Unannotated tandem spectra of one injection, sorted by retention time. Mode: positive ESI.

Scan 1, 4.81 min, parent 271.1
252.0:2 253.0:7 253.9:100 254.9:97 255.9:25 256.9:9 258.0:2 271.0:3

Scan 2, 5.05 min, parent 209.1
190.9:100 191.9:21 192.9:35 193.9:13 195.0:2 209.0:21

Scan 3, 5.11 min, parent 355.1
266.9:98 267.9:24 269.0:8 270.0:2 284.9:100 285.9:21 339.1:6 340.1:2

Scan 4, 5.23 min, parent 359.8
271.0:4 327.1:11 341.0:100 342.0:48 343.0:17 344.8:6

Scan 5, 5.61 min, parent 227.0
208.0:2 208.9:100 209.9:52 210.9:95 211.9:21 212.8:20

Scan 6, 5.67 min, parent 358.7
269.0:13 270.0:17 286.9:10 287.9:17 327.0:10 341.1:100 342.9:7 344.7:5

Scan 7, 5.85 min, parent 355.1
266.9:100 268.0:21 269.0:7 284.8:100 285.9:24 339.0:8 340.1:3

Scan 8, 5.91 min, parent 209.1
190.9:100 191.8:23 192.9:36 194.0:15 208.9:23

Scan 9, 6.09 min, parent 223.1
72.9:16 73.8:5 74.9:4 178.9:6 193.0:6 195.0:12 196.9:4 204.9:38 206.0:9 206.9:100 208.0:18 209.0:49 209.9:3 210.8:22 223.0:7

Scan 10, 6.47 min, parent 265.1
248.9:100 249.9:18 250.9:21 252.0:5

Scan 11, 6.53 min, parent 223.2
72.8:19 73.9:9 74.8:8 179.0:5 193.0:5 195.0:9 196.9:3 205.0:33 206.0:9 206.9:100 208.0:27 209.0:56 209.9:9 210.9:17 223.0:5

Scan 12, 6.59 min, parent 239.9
211.2:3 222.1:3 224.9:100 226.8:3

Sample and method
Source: Serratia proteamaculans
MS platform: LTQ FT
Method: flow-probe liquid microjunction sampling, LTQ FT, MS1
Material: microbial culture
Dataset: 40 Microbial Strains Worldwide Real-Time Metabolomics Using Flow-Probe Raw Thermo Files
